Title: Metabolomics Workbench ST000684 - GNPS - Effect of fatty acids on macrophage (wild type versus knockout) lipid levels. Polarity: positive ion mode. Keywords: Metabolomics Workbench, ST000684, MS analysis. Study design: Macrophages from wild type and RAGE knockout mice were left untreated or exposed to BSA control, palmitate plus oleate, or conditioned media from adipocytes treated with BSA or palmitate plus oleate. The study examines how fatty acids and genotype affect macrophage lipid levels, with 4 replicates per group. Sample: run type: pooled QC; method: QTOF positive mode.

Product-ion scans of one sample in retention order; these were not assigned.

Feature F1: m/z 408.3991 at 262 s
* 149.0227(100)
* 167.0331(14)
* 261.1485(3)
* 279.1608(9)
* 391.2840(59)

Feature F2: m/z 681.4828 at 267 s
* 59.0621(6)
* 291.1876(3)
* 344.3513(46)
* 453.3672(4)
* 496.2726(8)
* 496.4404(17)
* 551.3228(3)
* 561.3511(11)
* 566.5175(5)
* 621.2950(8)
* 621.3389(4)
* 621.3945(9)
* 625.3853(9)
* 640.4686(8)
* 641.2766(3)
* 664.4147(3)
* 664.4553(27)
* 681.4858(100)

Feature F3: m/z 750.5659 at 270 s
* 184.0729(11)
* 413.2672(23)
* 732.5068(1)
* 750.5605(100)

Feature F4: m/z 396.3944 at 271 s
* 59.0623(100)
* 118.0871(4)
* 118.1217(6)
* 149.0246(4)
* 313.1765(3)
* 351.3453(3)
* 361.3522(7)
* 379.2909(7)
* 379.3635(12)
* 396.3946(96)

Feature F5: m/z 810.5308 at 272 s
* 311.2582(100)
* 385.2749(81)
* 621.4854(5)
* 775.4963(11)
* 793.5023(42)
* 810.5338(61)

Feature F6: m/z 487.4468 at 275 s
* 59.0624(33)
* 69.0463(2)
* 88.1151(4)
* 97.0765(9)
* 404.2001(4)
* 406.3411(6)
* 420.3656(2)
* 427.2543(20)
* 470.3835(8)
* 470.4424(2)
* 487.4461(100)

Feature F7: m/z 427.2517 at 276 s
* 88.1135(8)
* 95.0890(2)
* 129.0566(2)
* 135.1152(2)
* 164.9838(10)
* 179.0011(19)
* 195.0015(2)
* 247.0662(12)
* 257.2167(2)
* 261.0789(2)
* 329.1394(2)
* 367.3106(2)
* 383.1804(2)
* 391.3071(3)
* 409.3228(4)
* 409.3693(7)
* 410.3786(6)
* 427.2512(100)

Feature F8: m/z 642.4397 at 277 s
* 119.0843(19)
* 357.2655(3)
* 385.2940(7)
* 487.3478(5)
* 505.3492(6)
* 512.1918(3)
* 625.3245(17)
* 625.4084(100)
* 642.4382(64)

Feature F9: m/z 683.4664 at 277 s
* 59.0631(4)
* 455.1218(2)
* 509.1787(2)
* 510.1882(5)
* 511.1916(8)
* 566.2572(3)
* 567.2527(8)
* 622.3088(9)
* 623.3143(60)
* 624.4413(3)
* 643.2896(10)
* 683.4626(100)

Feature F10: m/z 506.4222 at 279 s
* 88.1130(100)
* 149.0239(23)
* 321.1192(8)
* 377.1862(36)
* 433.2667(14)
* 489.2714(31)
* 489.3163(87)

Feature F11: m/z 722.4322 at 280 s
* 102.1280(28)
* 509.1814(9)
* 565.2506(5)
* 621.3116(90)
* 722.4272(100)

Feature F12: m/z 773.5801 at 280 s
* 153.0985(5)
* 153.1392(15)
* 184.0710(26)
* 191.1429(29)
* 219.1748(100)
* 590.5130(98)
* 632.5231(10)
* 700.4297(6)
* 714.4939(34)
* 714.5212(47)
* 751.5897(8)
* 755.5291(11)
* 755.5651(5)
* 756.4623(9)
* 756.4862(17)
* 756.5310(4)

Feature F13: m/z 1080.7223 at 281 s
* 425.3790(11)
* 460.4155(52)
* 509.1915(5)
* 565.2488(8)
* 621.3138(100)
* 638.3362(37)
* 1080.7205(45)

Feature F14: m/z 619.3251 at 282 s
* 509.1842(92)
* 601.4690(100)
* 601.5192(25)

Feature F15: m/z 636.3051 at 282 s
* 184.0760(16)
* 219.1752(25)
* 337.1557(3)
* 509.1730(4)
* 509.1978(10)
* 565.2110(4)
* 565.2680(4)
* 601.4655(41)
* 619.3013(17)
* 621.2996(100)

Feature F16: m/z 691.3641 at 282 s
* 69.0479(2)
* 71.0616(14)
* 125.0000(1)
* 184.0731(17)
* 301.1495(2)
* 413.2681(2)
* 413.2770(1)
* 576.5158(2)
* 593.5266(1)
* 623.3330(1)
* 691.3603(100)

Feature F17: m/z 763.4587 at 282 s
* 143.1195(8)
* 143.1538(100)
* 184.0739(4)
* 311.2594(15)
* 312.2625(12)
* 337.2736(15)
* 338.2793(13)
* 574.4911(3)
* 621.3066(3)
* 703.2998(9)
* 728.4992(6)
* 746.5068(15)
* 763.4623(60)

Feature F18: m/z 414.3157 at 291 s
* 86.0984(4)
* 88.1126(9)
* 102.1277(4)
* 124.9985(7)
* 144.1051(4)
* 184.0733(97)
* 185.0807(4)
* 256.2629(63)
* 257.2664(10)
* 302.1448(9)
* 329.3186(4)
* 337.3517(4)
* 365.3397(7)
* 396.3813(5)
* 397.3161(6)
* 397.3676(16)
* 410.2657(4)
* 414.3152(100)

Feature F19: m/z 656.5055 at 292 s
* 119.0846(19)
* 266.1707(4)
* 383.2441(28)
* 467.3742(37)
* 591.3823(4)
* 639.3137(5)
* 639.4293(100)

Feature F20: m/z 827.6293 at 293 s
* 184.0731(3)
* 256.2645(2)
* 361.2770(1)
* 387.2916(1)
* 391.2865(1)
* 420.3203(1)
* 644.5639(13)
* 768.5568(14)
* 809.5902(3)
* 824.9785(1)
* 827.6295(100)

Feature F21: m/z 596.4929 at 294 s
* 165.0940(8)
* 191.1031(19)
* 311.2634(6)
* 317.1188(12)
* 463.3812(14)
* 487.3670(13)
* 487.3879(23)
* 505.3772(37)
* 505.4047(24)
* 543.4882(13)
* 561.4343(10)
* 561.4601(41)
* 561.4876(13)
* 579.4456(26)
* 579.4697(10)
* 579.5046(6)
* 579.5428(16)
* 596.4970(100)

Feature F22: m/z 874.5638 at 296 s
* 313.2742(4)
* 375.2846(3)
* 597.4890(85)
* 857.5179(14)
* 874.5638(100)

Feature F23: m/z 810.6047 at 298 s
* 184.0730(31)
* 625.5184(7)
* 627.4940(4)
* 651.5239(6)
* 651.5518(5)
* 669.5460(30)
* 751.4768(3)
* 752.5233(76)
* 792.5921(100)

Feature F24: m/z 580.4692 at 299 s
* 59.0630(3)
* 104.1060(2)
* 133.0659(2)
* 184.0762(1)
* 301.1415(21)
* 302.1442(23)
* 362.1698(1)
* 413.3107(7)
* 545.4427(1)
* 563.4669(1)
* 563.4870(1)
* 563.5172(1)
* 578.6112(2)
* 580.4627(100)

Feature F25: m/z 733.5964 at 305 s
* 184.0731(30)
* 301.1398(10)
* 455.3166(28)
* 547.4755(7)
* 548.4841(14)
* 592.5079(4)
* 592.5302(4)
* 616.1782(15)
* 616.1996(3)
* 675.5446(100)
* 715.5045(6)
* 733.5856(65)

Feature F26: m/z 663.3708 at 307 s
* 59.0622(13)
* 184.0785(10)
* 607.3763(10)
* 645.5096(5)
* 663.3670(100)

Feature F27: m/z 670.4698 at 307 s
* 119.0858(14)
* 239.2370(12)
* 385.2925(39)
* 501.3501(22)
* 519.3710(42)
* 635.4816(4)
* 653.4053(10)
* 653.4540(100)
* 670.4796(83)

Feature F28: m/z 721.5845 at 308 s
* 101.1067(4)
* 184.0715(21)
* 185.0738(3)
* 219.1688(7)
* 220.1775(2)
* 311.2621(2)
* 313.2621(1)
* 313.2752(2)
* 330.1649(1)
* 391.3069(1)
* 467.3609(15)
* 535.4766(3)
* 536.4813(6)
* 703.5503(11)
* 703.5952(2)
* 704.4423(2)
* 704.4681(4)
* 721.5785(100)

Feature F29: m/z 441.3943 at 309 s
* 59.0595(9)
* 102.1240(8)
* 107.0866(17)
* 109.0978(25)
* 111.0479(13)
* 129.0465(5)
* 129.0567(16)
* 198.9990(17)
* 381.1155(40)
* 383.3064(40)
* 423.3862(100)

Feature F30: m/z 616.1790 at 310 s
* 149.0201(2)
* 205.0896(1)
* 213.1155(1)
* 279.1614(3)
* 313.2702(3)
* 343.1758(3)
* 425.3202(4)
* 441.3249(1)
* 453.3379(1)
* 453.3615(3)
* 469.3474(4)
* 498.1668(3)
* 557.1665(16)
* 581.3534(1)
* 581.3982(5)
* 581.4879(2)
* 614.2286(2)
* 616.1784(100)

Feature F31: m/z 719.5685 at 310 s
* 184.0724(20)
* 185.0813(2)
* 186.0779(1)
* 203.1385(1)
* 219.1742(35)
* 301.1404(2)
* 441.2956(3)
* 496.2792(5)
* 604.5344(4)
* 646.3823(3)
* 701.5496(3)
* 702.4478(32)
* 719.5615(100)

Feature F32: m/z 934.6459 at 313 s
* 415.1763(5)
* 471.2392(6)
* 527.3029(10)
* 563.2262(2)
* 581.2374(5)
* 583.3684(1)
* 619.2930(3)
* 637.2988(8)
* 639.4302(2)
* 675.3484(5)
* 693.3642(14)
* 731.4175(9)
* 749.4259(22)
* 787.4835(3)
* 805.4910(5)
* 861.5408(2)
* 899.6017(1)
* 934.6425(100)

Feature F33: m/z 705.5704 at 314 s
* 124.9995(5)
* 184.0725(100)
* 185.0759(32)
* 703.2728(5)

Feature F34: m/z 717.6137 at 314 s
* 184.0722(81)
* 185.0762(6)
* 699.6022(3)
* 705.5417(4)
* 715.2677(3)
* 717.6093(100)

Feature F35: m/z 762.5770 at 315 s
* 184.0729(16)
* 704.5232(100)
* 762.5771(21)

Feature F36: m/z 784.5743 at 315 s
* 184.0743(36)
* 219.1754(9)
* 220.1765(7)
* 261.1715(6)
* 347.1756(5)
* 375.2608(10)
* 392.2923(4)
* 516.2609(4)
* 565.3347(6)
* 566.3591(5)
* 599.5034(84)
* 625.5156(17)
* 643.5053(6)
* 643.5278(9)
* 643.5540(7)
* 725.5252(11)
* 726.5115(13)
* 766.5692(100)

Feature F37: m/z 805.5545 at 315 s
* 184.0735(67)
* 185.0735(12)
* 339.2917(27)
* 340.2947(11)
* 341.2898(10)
* 387.2911(23)
* 414.2674(15)
* 414.2794(6)
* 415.2667(11)
* 620.5353(10)
* 664.4843(8)
* 704.5234(100)
* 705.5201(22)
* 705.5435(14)
* 723.5233(11)
* 726.4988(9)
* 787.5074(11)
* 788.5186(6)

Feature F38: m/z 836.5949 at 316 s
* 184.0722(12)
* 576.5060(12)
* 651.5324(5)
* 778.5390(100)
* 836.5910(47)

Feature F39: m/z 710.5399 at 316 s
* 88.1142(1)
* 184.0711(1)
* 482.3222(1)
* 521.4565(11)
* 523.4782(1)
* 525.4659(2)
* 525.4995(2)
* 527.4571(4)
* 569.4591(8)
* 595.5164(1)
* 621.3509(1)
* 623.3561(1)
* 650.1286(1)
* 651.4453(3)
* 651.4670(3)
* 675.5128(1)
* 693.5500(1)
* 710.5306(100)

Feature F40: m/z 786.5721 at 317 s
* 184.0741(20)
* 367.3385(29)
* 385.3458(10)
* 402.3713(13)
* 601.5137(5)
* 627.5360(7)
* 645.5505(6)
* 728.5232(98)
* 768.5199(4)
* 768.5673(9)
* 786.5724(100)

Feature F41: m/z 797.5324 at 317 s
* 313.2750(4)
* 339.2897(100)
* 361.2747(53)
* 612.5104(9)
* 625.5171(7)
* 739.5566(9)
* 779.5304(9)
* 797.5385(96)

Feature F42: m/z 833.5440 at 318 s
* 163.1112(2)
* 179.1058(12)
* 217.1582(6)
* 219.1735(35)
* 235.1695(13)
* 260.1657(2)
* 346.1794(7)
* 362.1725(6)
* 564.3459(17)
* 592.2776(2)
* 603.5386(2)
* 648.3449(3)
* 648.5101(4)
* 775.5513(2)
* 782.5121(6)
* 799.5106(6)
* 816.5247(3)
* 833.5403(100)

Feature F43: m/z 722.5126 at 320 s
* 101.1100(1)
* 102.1274(1)
* 129.0561(1)
* 184.0738(4)
* 264.2725(1)
* 359.2551(1)
* 359.2695(1)
* 361.2752(11)
* 362.2453(21)
* 364.2649(1)
* 537.4858(11)
* 549.4893(1)
* 550.4877(10)
* 621.3548(1)
* 621.3785(1)
* 704.4888(3)
* 720.2047(1)
* 722.5049(100)

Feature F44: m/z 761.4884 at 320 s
* 219.1744(11)
* 339.2919(3)
* 575.5001(11)
* 576.5058(100)
* 632.3339(4)
* 688.3973(5)

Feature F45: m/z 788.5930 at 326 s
* 184.0740(14)
* 730.5398(100)
* 788.5928(18)

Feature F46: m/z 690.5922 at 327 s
* 124.9994(3)
* 184.0735(100)
* 185.0767(21)
* 672.5540(5)

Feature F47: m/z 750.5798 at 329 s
* 184.0735(18)
* 692.5247(100)
* 750.5714(33)

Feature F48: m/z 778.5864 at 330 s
* 184.0720(89)
* 281.0523(40)
* 325.2754(96)
* 339.2896(100)
* 341.0203(33)
* 355.0695(74)
* 356.0712(50)
* 357.0698(69)
* 371.1021(60)
* 372.1000(47)
* 373.0996(67)
* 429.0898(28)
* 431.0850(42)
* 447.1201(47)
* 505.1069(38)
* 720.5596(39)
* 743.1924(52)
* 761.5289(49)

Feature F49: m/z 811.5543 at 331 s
* 625.5193(11)
* 626.5230(100)

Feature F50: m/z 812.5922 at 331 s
* 184.0728(14)
* 625.5198(11)
* 626.5190(17)
* 627.5272(90)
* 754.5404(100)
* 794.5946(4)

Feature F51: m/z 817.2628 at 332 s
* 59.0628(5)
* 179.1070(7)
* 184.0722(16)
* 219.1736(20)
* 313.2740(20)
* 314.2787(16)
* 339.2881(87)
* 340.2935(66)
* 363.2905(63)
* 364.2950(60)
* 389.3053(14)
* 390.3078(18)
* 628.5356(13)
* 688.3923(4)
* 730.5387(100)
* 782.5401(23)
* 800.5514(93)
* 817.2620(73)

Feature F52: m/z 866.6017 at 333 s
* 184.0730(5)
* 339.2901(11)
* 361.2750(5)
* 363.2899(22)
* 365.3046(28)
* 387.2924(22)
* 389.3047(23)
* 391.3226(9)
* 413.3018(9)
* 589.5173(85)
* 677.5436(3)
* 808.5870(16)
* 831.5471(7)
* 849.5592(37)
* 866.6016(100)

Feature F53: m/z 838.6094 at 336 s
* 184.0732(12)
* 653.5388(4)
* 780.5536(100)
* 838.6047(22)

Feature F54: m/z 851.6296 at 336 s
* 184.0733(10)
* 301.1412(2)
* 522.3500(1)
* 551.5068(2)
* 552.5125(2)
* 573.3100(8)
* 578.5209(2)
* 578.5366(1)
* 589.5274(1)
* 651.5405(1)
* 652.5435(2)
* 668.5980(1)
* 764.5573(1)
* 781.5560(2)
* 793.5590(15)
* 833.5915(3)
* 834.5618(2)
* 851.6211(100)

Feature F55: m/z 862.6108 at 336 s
* 184.0732(10)
* 520.5062(7)
* 585.5204(100)
* 602.5221(10)
* 677.5300(4)
* 802.5211(5)
* 804.5526(78)
* 844.6303(5)
* 845.5557(36)

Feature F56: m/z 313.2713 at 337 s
* 57.0738(2)
* 85.1018(2)
* 91.0553(32)
* 95.0864(2)
* 121.0274(2)
* 149.0239(39)
* 205.0874(13)
* 254.1497(1)
* 257.2440(4)
* 313.2743(100)

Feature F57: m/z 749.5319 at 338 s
* 184.0733(4)
* 311.2594(4)
* 313.2751(65)
* 339.2900(56)
* 341.3087(6)
* 563.5012(10)
* 564.5077(80)
* 577.5268(3)
* 691.5595(6)
* 731.5303(8)
* 749.5251(100)

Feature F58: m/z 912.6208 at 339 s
* 184.0749(10)
* 635.5378(72)
* 854.5718(100)
* 895.5701(21)
* 912.6248(31)

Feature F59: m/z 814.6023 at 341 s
* 184.0730(20)
* 625.5182(5)
* 629.5370(2)
* 756.5536(62)
* 814.5961(100)

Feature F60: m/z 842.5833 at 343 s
* 339.2890(100)
* 389.3053(90)
* 653.5457(4)
* 807.5492(12)
* 825.5638(35)
* 842.5796(90)

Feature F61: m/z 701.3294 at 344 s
* 184.0713(100)
* 543.7671(20)
* 560.4932(25)
* 683.5632(11)

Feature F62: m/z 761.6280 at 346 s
* 184.0729(23)
* 576.5074(3)
* 703.5760(100)
* 761.6243(17)

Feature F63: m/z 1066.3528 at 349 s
* 184.0735(21)
* 542.4875(12)
* 666.4886(12)
* 667.4839(8)
* 703.5782(100)
* 704.5767(61)
* 725.5597(67)
* 726.5613(38)
* 1066.3564(40)

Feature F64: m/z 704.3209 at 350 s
* 124.9999(7)
* 184.0725(100)
* 185.0754(48)
* 686.5696(16)
* 702.3301(7)

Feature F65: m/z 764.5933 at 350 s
* 184.0733(18)
* 577.5172(8)
* 578.5219(11)
* 579.5259(54)
* 623.5043(23)
* 706.5385(100)

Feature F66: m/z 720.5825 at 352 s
* 184.0737(29)
* 185.0779(2)
* 336.2290(6)
* 385.2739(17)
* 508.2810(1)
* 558.5349(1)
* 579.4772(4)
* 720.5801(100)

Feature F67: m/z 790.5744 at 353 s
* 184.0736(22)
* 605.5425(6)
* 649.5123(4)
* 732.5557(100)
* 790.5806(66)

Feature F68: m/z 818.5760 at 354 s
* 184.0733(14)
* 219.1764(2)
* 220.1768(1)
* 337.2742(1)
* 339.2902(13)
* 365.3053(13)
* 470.2242(1)
* 527.2913(1)
* 583.3578(1)
* 629.5527(1)
* 635.4907(1)
* 688.4033(1)
* 689.3871(1)
* 732.5500(1)
* 765.5512(1)
* 783.5551(2)
* 801.5623(7)
* 818.5736(100)

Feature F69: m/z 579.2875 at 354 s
* 301.1412(100)

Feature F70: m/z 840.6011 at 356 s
* 184.0737(13)
* 653.5419(2)
* 654.5477(1)
* 655.5565(6)
* 755.5434(1)
* 782.5710(13)
* 823.5067(1)
* 840.6080(100)

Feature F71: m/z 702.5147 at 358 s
* 184.0730(10)
* 561.4882(100)
* 702.5176(97)

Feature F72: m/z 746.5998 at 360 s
* 184.0736(21)
* 359.2538(1)
* 362.2454(18)
* 385.2741(38)
* 508.2798(1)
* 605.4955(12)
* 746.5925(100)

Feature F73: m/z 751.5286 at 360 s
* 184.0729(2)
* 186.0756(1)
* 313.2730(2)
* 361.2755(2)
* 362.2716(2)
* 390.2795(5)
* 391.2824(4)
* 476.3136(6)
* 477.2982(2)
* 478.3258(6)
* 478.3475(1)
* 566.5190(22)
* 568.5260(1)
* 579.5165(2)
* 623.4075(2)
* 624.4232(2)
* 640.2661(2)
* 751.5335(100)

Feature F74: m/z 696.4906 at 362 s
* 203.1779(2)
* 238.2555(2)
* 251.2381(1)
* 307.2273(4)
* 336.2316(16)
* 361.2730(33)
* 390.2780(2)
* 484.2959(1)
* 555.4771(11)
* 581.5460(2)
* 678.4872(2)
* 679.4562(2)
* 696.4957(100)
